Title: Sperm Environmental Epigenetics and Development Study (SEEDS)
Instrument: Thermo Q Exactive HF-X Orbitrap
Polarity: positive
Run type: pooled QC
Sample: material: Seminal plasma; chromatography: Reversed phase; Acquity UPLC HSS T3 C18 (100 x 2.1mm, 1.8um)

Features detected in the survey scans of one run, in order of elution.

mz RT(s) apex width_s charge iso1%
523.0682 291 8.6e6 4 - -
653.5833 291 6.3e6 4 - -
376.1714 291 4.7e6 9 - -
269.2222 291 3.5e6 16 2 34
497.7580 291 2.1e6 5 - -
445.2168 292 1.9e7 4 - -
268.2144 292 4.4e6 17 2 27
535.4222 292 9.8e5 20 - -
612.3070 293 9.8e6 5 - -
612.0564 293 9.6e6 4 - -
288.1804 293 2.7e6 8 - -
612.8086 293 2.6e6 5 - -
498.5685 295 9.3e5 8 - -
134.9965 296 1.2e7 10 - -
268.1518 296 5.9e6 4 1 12
85.0284 296 5.4e6 4 - -
517.9979 296 5.1e6 6 - -
432.2090 296 4.7e6 8 - -
209.0784 296 1.2e6 11 - -
642.5320 298 1.9e7 4 - -
517.4967 298 1.8e7 4 - -
517.2460 298 1.8e7 4 2 57
642.7326 298 1.6e7 4 - -
642.3314 298 1.2e7 4 - -
642.9331 298 1.1e7 4 - -
187.0966 298 9.9e6 6 1 11
535.6112 298 9.1e6 4 3 49
535.7784 298 6.8e6 4 - -
643.1337 298 5.7e6 4 - -
802.9137 298 5.1e6 4 - -
136.0758 298 4.4e6 4 - -
510.2565 298 3.3e6 7 - -
689.3255 298 3.0e6 4 - -
247.1673 298 3.0e6 7 - -
144.1021 298 1.9e6 7 - -
182.0803 298 1.8e6 10 - -
655.4854 298 1.6e6 4 - -
351.1445 299 3.6e6 4 - -
173.0289 300 1.8e7 53 - -
163.9767 300 1.7e7 86 1 4
132.9584 300 1.4e7 7 1 3
157.0837 300 1.3e7 7 - -
690.6682 300 9.6e6 4 - -
690.5011 300 9.2e6 4 3 85
828.6007 300 7.8e6 6 - -
91.0390 300 7.0e6 487 - -
828.4003 300 6.9e6 6 - -
828.8014 300 6.8e6 6 - -
691.0024 300 4.6e6 4 - -
690.3335 300 4.4e6 6 - -
829.0017 300 3.8e6 6 - -
592.0019 300 3.7e6 4 - -
592.1451 300 3.4e6 4 - -
828.1995 300 3.1e6 6 1 65
517.0001 300 2.6e6 6 - -
555.0304 300 1.7e6 4 - -
135.1017 300 1.3e6 7 - -
554.7797 300 1.1e6 6 - -
523.2503 302 5.5e6 4 3 103
364.6880 303 2.2e7 4 - -
471.9994 303 1.4e7 6 - -
396.1959 303 8.6e6 7 - -
584.5043 303 4.2e6 6 - -
584.3039 303 3.0e6 6 - -
487.4217 303 2.3e6 6 - -
730.3786 303 1.6e6 6 - -
181.0721 305 2.2e7 4 - -
471.7488 305 1.5e7 6 2 53
584.7050 305 4.9e6 4 - -
487.2548 305 2.5e6 6 - -
584.9051 305 2.2e6 7 - -
487.0877 305 1.4e6 6 - -
132.9583 308 1.3e7 91 - -
134.9965 308 1.3e7 22 - -
114.0915 308 4.6e6 8 - -
140.0683 308 4.2e6 9 - -
136.0735 308 2.1e6 6 - -
803.1595 309 2.5e7 8 2 55
643.3302 309 2.4e7 8 - -
802.9089 309 1.6e7 8 2 144
459.3795 309 8.3e6 6 - -
459.5227 309 8.1e6 6 - -
459.2363 309 5.1e6 6 - -
459.6660 309 4.5e6 6 - -
808.6551 309 2.6e6 6 - -
653.5119 309 2.2e6 8 - -
459.8092 309 2.2e6 9 - -
808.9053 309 2.1e6 8 - -
653.7127 309 1.9e6 10 - -
653.9129 309 1.3e6 8 - -
812.6461 309 1.1e6 6 - -
491.7696 311 2.0e7 8 2 48
261.1308 311 1.1e7 6 - -
718.5161 311 3.0e6 6 3 101
862.0181 311 1.8e6 6 - -
862.4190 311 1.7e6 6 - -
340.8308 311 9.9e5 8 - -
302.1960 313 1.1e7 9 - -
718.6828 313 2.6e6 6 - -
662.8067 313 2.3e6 9 2 60
616.1575 313 1.9e6 6 - -
380.5436 313 1.5e6 7 - -
616.3009 313 1.5e6 6 - -
130.1592 313 1.5e6 15 - -
862.6195 313 1.2e6 6 - -
690.8320 314 3.6e6 4 - -
828.7972 314 3.1e6 7 - -
828.5969 314 2.7e6 7 - -
690.9993 314 2.4e6 4 - -
284.6580 314 2.3e6 6 - -
828.9972 314 2.3e6 6 - -
443.1373 315 2.1e6 4 - -
130.0500 315 1.9e6 7 - -
535.9390 318 1.9e7 6 3 50
536.1061 318 1.7e7 7 - -
643.5269 318 8.2e6 9 - -
500.0080 318 5.2e6 7 - -
460.4862 318 5.1e6 6 - -
536.4403 318 4.9e6 7 - -
643.7275 318 3.8e6 7 - -
136.0758 318 3.4e6 5 - -
182.0812 318 3.0e6 7 - -
804.1594 318 2.7e6 15 - -
804.4082 318 1.1e6 23 - -
408.1764 320 9.4e5 6 - -
163.9767 321 1.6e7 27 - -
603.0679 321 9.4e6 5 - -
482.8558 321 5.8e6 6 - -
482.6552 321 4.7e6 8 - -
483.0567 321 3.6e6 5 - -
302.1962 323 1.4e7 5 - -
649.3380 323 5.7e6 12 - -
492.2558 325 2.9e6 5 - -
568.2904 325 2.8e6 6 - -
482.2543 325 1.4e6 14 - -
203.0507 326 5.1e6 5 - -
511.2673 326 4.0e6 5 - -
463.5269 326 3.2e6 6 - -
95.0492 326 2.8e6 6 - -
463.3840 326 2.1e6 6 - -
463.6705 326 1.9e6 6 - -
648.3350 328 2.8e7 9 - -
648.5355 328 2.4e7 9 - -
648.1344 328 1.8e7 9 1 14
648.7360 328 1.6e7 9 - -
540.4469 328 1.5e7 9 3 54
590.2774 328 1.2e7 6 - -
590.0264 328 1.0e7 6 2 80
540.2799 328 9.1e6 11 3 141
648.9367 328 8.4e6 6 - -
810.1672 328 8.0e6 9 2 56
809.9169 328 4.9e6 11 2 134
643.9267 328 1.2e6 14 - -
149.0122 329 2.5e7 9 - -
524.2557 331 1.0e6 15 - -
190.0499 332 1.2e7 4 - -
489.2560 332 7.6e6 4 - -
406.2190 332 6.6e6 4 2 49
295.1648 332 2.2e6 9 - -
519.8688 333 1.5e6 5 - -
520.2697 333 1.4e6 7 - -
748.1255 335 1.9e7 4 2 52
598.7019 335 1.6e7 6 - -
120.0809 335 1.5e7 6 - -
747.8751 335 1.3e7 6 2 125
598.9025 335 1.1e7 4 - -
258.1699 335 9.3e6 6 - -
166.0863 335 6.1e6 6 - -
649.8348 335 2.2e6 10 2 46
649.5838 336 2.0e6 7 - -
621.0731 338 2.2e7 6 2 102
497.2603 338 1.7e7 7 - -
497.0597 338 1.6e7 6 1 6
497.4609 338 1.3e7 6 - -
621.8251 338 1.1e7 6 - -
648.5318 338 8.7e6 10 - -
648.7323 338 8.2e6 9 - -
497.6614 338 7.2e6 6 - -
648.9327 338 4.4e6 10 - -
497.8619 338 3.6e6 5 - -
540.7782 338 3.6e6 9 - -
532.2728 338 3.5e6 8 - -
827.7622 338 3.4e6 6 3 130
649.1332 338 2.3e6 10 - -
259.2091 338 1.9e6 10 - -
163.9766 339 1.7e7 15 - -
134.9965 339 1.1e7 38 - -
140.0683 339 3.2e6 8 - -
540.9452 339 2.5e6 8 - -
541.1122 339 1.2e6 12 - -
130.0500 341 5.7e6 6 - -
186.1237 342 1.1e7 4 1 9
522.2743 342 9.8e6 4 - -
522.5251 342 5.1e6 4 - -
430.5664 342 5.0e6 6 - -
141.1023 342 3.1e6 7 - -
522.7761 342 2.5e6 6 - -
214.1185 342 2.2e6 7 - -
313.1868 342 1.9e6 12 - -
431.2367 342 1.6e6 16 - -
423.2218 342 1.5e6 10 - -
127.0867 342 1.3e6 4 - -
570.0653 344 2.3e7 4 - -
659.5755 344 1.1e7 4 - -
659.3249 344 7.2e6 4 - -
646.3532 345 5.3e6 7 2 81
518.0864 345 1.3e6 6 - -
517.4847 346 9.0e6 6 - -
584.0637 346 6.6e6 6 2 73
584.3144 346 6.6e6 9 - -
517.2841 346 5.8e6 6 - -
517.8856 346 3.5e6 6 - -
647.1054 346 1.8e6 6 - -
120.0808 348 1.0e7 8 - -
621.5696 348 3.3e6 6 - -
862.8619 348 3.1e6 6 - -
648.7294 350 9.1e6 6 - -
648.9299 350 6.3e6 6 - -
649.1303 350 5.0e6 6 - -
648.5290 350 4.5e6 6 - -
623.3013 350 3.8e6 5 - -
810.6604 350 3.2e6 6 - -
810.9133 350 2.1e6 18 - -
649.3312 350 1.7e6 6 - -
819.3458 350 9.4e5 6 - -
304.2116 351 1.9e7 5 - -
512.9113 351 8.8e6 5 3 75
384.9349 351 6.4e6 5 - -
385.1856 351 6.1e6 5 - -
197.1284 351 4.7e6 5 - -
616.5843 351 4.5e6 8 - -
518.2853 351 1.4e6 6 - -
537.0676 353 2.0e7 6 - -
173.0288 353 1.6e7 6 - -
893.7742 353 1.1e7 6 - -
537.2680 353 1.0e7 6 - -
601.2926 353 2.0e6 6 - -
286.1759 354 2.5e6 11 - -
535.6022 354 1.1e6 8 - -
260.2168 354 9.6e5 9 - -
794.7215 354 9.5e5 9 - -
511.2678 356 2.7e7 9 - -
481.7517 356 5.0e6 8 - -
482.0023 356 3.9e6 8 - -
263.1302 356 1.9e6 11 - -
665.3371 356 1.8e6 4 - -
656.8423 356 1.7e6 5 - -
308.1579 356 1.7e6 8 - -
487.2515 356 1.4e6 5 - -
656.5917 356 1.1e6 8 - -
285.1208 357 2.0e7 23 1 15
628.3315 359 1.3e7 6 - -
533.0356 359 1.2e7 6 2 63
628.0808 359 1.1e7 6 2 80
502.8665 359 8.3e6 8 - -
503.0672 359 6.3e6 6 - -
502.6660 359 6.0e6 6 - -
628.8330 359 4.8e6 6 - -
710.7126 359 4.2e6 6 - -
503.2677 359 2.5e6 9 - -
711.0470 359 2.3e6 5 - -
675.3411 359 2.2e6 8 - -
675.5417 359 2.2e6 11 - -
837.1058 359 1.5e6 11 3 150
122.9750 359 9.8e5 43 - -
655.9908 360 9.1e6 5 - -
492.4954 360 5.1e6 5 - -
115.0754 360 1.0e6 15 - -
656.6595 362 4.5e6 5 - -
140.0683 362 3.3e6 23 - -
569.5596 363 2.0e6 4 - -
592.3111 365 1.2e7 4 - -
435.5592 365 2.1e6 9 3 57
191.0679 365 1.0e6 20 - -
120.0808 366 2.7e7 29 1 8
116.0707 366 1.4e7 32 1 6
624.3158 366 3.5e6 6 - -
103.0543 366 2.8e6 24 - -
264.1363 366 1.9e6 29 - -
136.0758 366 1.5e6 4 - -
557.8783 369 2.2e7 4 - -
557.6776 369 1.7e7 4 - -
558.0787 369 1.6e7 4 - -
540.5495 369 1.5e7 4 - -
697.0963 369 1.3e7 4 - -
719.3942 369 9.8e6 4 3 116
696.8456 369 9.6e6 4 2 89
75.5475 369 2.9e6 6 - -
795.3745 369 1.6e6 11 - -
923.4612 371 2.4e7 6 3 164
569.8102 371 1.4e6 10 - -
704.3399 371 1.3e6 6 - -
307.1027 372 1.1e6 14 - -
163.9766 374 1.8e7 26 - -
260.2170 374 4.7e6 8 - -
750.5784 374 3.9e6 8 - -
733.1720 374 2.5e6 9 - -
263.1311 374 1.6e6 17 - -
173.0288 375 2.0e7 23 - -
618.3177 375 9.3e6 8 - -
551.8729 377 1.0e7 8 - -
196.0029 378 1.2e7 100 - -
134.9965 378 1.0e7 11 - -
261.2248 378 5.1e6 6 2 37
692.7479 378 4.0e6 8 - -
193.0836 378 3.8e6 20 1 10
692.9483 378 3.6e6 6 - -
693.1483 378 2.4e6 8 - -
692.5473 378 2.0e6 5 - -
865.9326 378 1.3e6 14 - -
153.0339 378 1.3e6 393 - -
521.4429 378 1.1e6 6 - -
880.5957 380 1.2e6 5 - -
880.4284 380 1.0e6 6 - -
712.7739 380 1.0e6 13 - -
577.2884 383 1.0e7 5 3 98
770.8892 383 1.5e6 13 - -
865.4308 383 1.1e6 9 - -
723.7567 384 1.7e7 5 - -
723.5563 384 1.5e7 5 - -
694.3448 384 7.0e6 6 - -
867.6801 384 3.7e6 6 - -
348.2378 384 2.9e6 6 - -
481.7738 384 1.2e6 5 - -
209.0784 384 1.2e6 13 - -
603.3068 384 1.0e6 6 - -
712.9748 384 9.7e5 9 - -
139.0730 386 1.9e7 19 - -
342.1714 386 9.5e6 8 - -
511.7394 386 6.6e6 8 - -
511.4885 386 5.4e6 6 2 63
171.0992 388 3.9e6 17 - -
260.1856 388 3.4e6 6 - -
486.2764 388 2.8e6 5 - -
486.0256 388 2.6e6 5 - -
540.0434 388 1.6e6 11 - -
122.9750 388 1.1e6 22 - -
482.0262 388 1.0e6 6 - -
723.9686 388 1.0e6 5 - -
163.9767 389 1.9e7 11 - -
196.0029 389 1.2e7 13 - -
134.9965 389 1.0e7 9 - -
125.0390 389 4.3e6 367 - -
140.0683 389 4.0e6 50 - -
161.0122 389 2.3e6 64 - -
636.8038 389 2.0e6 5 - -
482.2776 389 1.3e6 5 - -
928.7773 391 3.2e6 5 3 90
621.1183 392 2.7e7 5 - -
621.7196 392 2.4e7 5 - -
621.9201 392 1.0e7 5 - -
710.1546 392 3.0e6 6 - -
710.3549 392 3.0e6 6 - -
632.3025 392 1.8e6 8 - -
710.5553 392 1.6e6 8 - -
709.9539 392 1.6e6 6 - -
710.7542 392 1.3e6 14 - -
931.1135 392 9.4e5 5 - -
302.1961 394 1.5e6 6 - -
597.8355 396 1.1e7 5 - -
597.5847 396 9.5e6 5 2 89
698.3540 396 2.9e6 8 - -
698.5547 396 2.1e6 8 - -
698.7548 396 1.6e6 11 - -
698.1535 396 1.2e6 6 - -
655.9787 399 1.7e7 5 3 106
132.9583 399 1.2e7 8 1 3
134.9965 399 1.0e7 6 - -
165.0887 399 2.9e6 9 - -
636.6539 399 2.9e6 6 3 84
683.6016 400 2.8e7 5 - -
683.3510 400 1.8e7 5 2 113
547.0829 400 1.2e7 5 - -
166.9849 400 9.8e6 70 - -
546.8824 400 6.8e6 5 - -
85.0284 400 2.2e6 6 - -
223.0940 400 1.4e6 8 - -
488.2757 400 1.2e6 13 - -
196.0030 402 1.3e7 16 - -
684.1029 402 9.9e6 5 - -
637.0553 402 1.1e6 19 - -
173.0289 403 2.2e7 35 - -
118.1227 403 1.8e7 110 - -
612.5857 403 9.5e6 8 - -
612.3351 403 7.1e6 11 2 91
613.0869 403 2.9e6 6 - -
163.9767 405 2.0e7 17 - -
139.0730 405 2.0e7 24 - -
166.9849 405 9.9e6 11 - -
486.0258 405 5.8e6 6 - -
215.1254 405 2.0e6 5 - -
671.3354 405 1.6e6 6 - -
83.0216 405 1.6e6 39 - -
120.0809 407 8.0e6 6 - -
122.9750 407 1.2e6 17 - -
260.2170 407 1.1e6 22 2 40
715.9614 408 6.2e6 9 - -
715.7608 408 5.7e6 8 - -
716.1618 408 4.1e6 8 - -
776.6422 408 3.2e6 8 2 47
